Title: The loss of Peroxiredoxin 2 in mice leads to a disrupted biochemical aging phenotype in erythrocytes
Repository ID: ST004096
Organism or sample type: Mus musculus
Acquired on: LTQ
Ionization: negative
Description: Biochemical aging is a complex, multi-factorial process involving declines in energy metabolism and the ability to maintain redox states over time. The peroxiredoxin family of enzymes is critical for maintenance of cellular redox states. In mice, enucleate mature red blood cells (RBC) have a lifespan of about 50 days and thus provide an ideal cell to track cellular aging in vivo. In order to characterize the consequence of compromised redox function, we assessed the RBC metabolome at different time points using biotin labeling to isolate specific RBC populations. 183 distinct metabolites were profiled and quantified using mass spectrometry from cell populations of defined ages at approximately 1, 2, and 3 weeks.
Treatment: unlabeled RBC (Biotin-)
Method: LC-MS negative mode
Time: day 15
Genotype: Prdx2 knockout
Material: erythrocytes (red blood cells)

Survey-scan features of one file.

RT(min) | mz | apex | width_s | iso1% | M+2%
2.15 | 303.6 | 1.3e3 | 2 | - | -
2.15 | 478.1 | 1.2e3 | 2 | - | -
2.15 | 454.2 | 1.2e3 | 3 | - | -
2.15 | 308.0 | 1.1e3 | 5 | - | -
2.15 | 480.1 | 9.7e2 | 2 | - | -
2.16 | 415.4 | 9.2e3 | 1 | - | -
2.16 | 269.2 | 5.6e3 | 4 | - | -
2.16 | 291.9 | 4.6e3 | 4 | - | -
2.16 | 246.1 | 2.7e3 | 3 | - | -
2.16 | 270.1 | 2.6e3 | 3 | - | -
2.16 | 194.2 | 2.1e3 | 2 | - | -
2.16 | 835.7 | 1.4e3 | 2 | - | -
2.16 | 309.3 | 1.1e3 | 4 | - | -
2.16 | 226.1 | 1.1e3 | 6 | - | -
2.16 | 276.0 | 1.0e3 | 3 | - | -
2.16 | 339.2 | 6.8e3 | 2 | 18 | -
2.16 | 455.2 | 1.6e3 | 3 | 34 | -
2.16 | 438.2 | 1.5e3 | 3 | - | -
2.17 | 228.3 | 1.7e3 | 5 | - | -
2.17 | 235.1 | 1.2e3 | 7 | - | -
2.17 | 427.1 | 1.1e3 | 2 | - | -
2.18 | 203.1 | 3.9e3 | 2 | - | -
2.18 | 293.1 | 1.4e3 | 7 | - | -
2.19 | 246.3 | 1.8e3 | 9 | - | -
2.21 | 111.2 | 2.0e3 | 3 | - | -
2.21 | 244.3 | 1.5e3 | 2 | - | -
2.22 | 417.3 | 2.9e3 | 2 | - | -
2.22 | 250.7 | 2.0e3 | 7 | - | -
2.22 | 381.1 | 1.8e3 | 2 | - | -
2.22 | 198.2 | 1.6e3 | 3 | - | -
2.22 | 316.0 | 1.2e3 | 3 | - | -
2.23 | 192.1 | 5.4e3 | 2 | - | -
2.25 | 784.1 | 4.3e3 | 1 | 17 | 12
2.25 | 301.0 | 1.1e3 | 2 | - | -
2.25 | 258.6 | 1.1e3 | 5 | - | -
2.25 | 191.1 | 3.5e3 | 2 | - | -
2.25 | 260.2 | 1.1e3 | 3 | - | -
2.25 | 391.8 | 1.0e3 | 3 | - | -
2.27 | 267.2 | 1.2e3 | 4 | - | -
2.27 | 252.5 | 1.1e3 | 6 | - | -
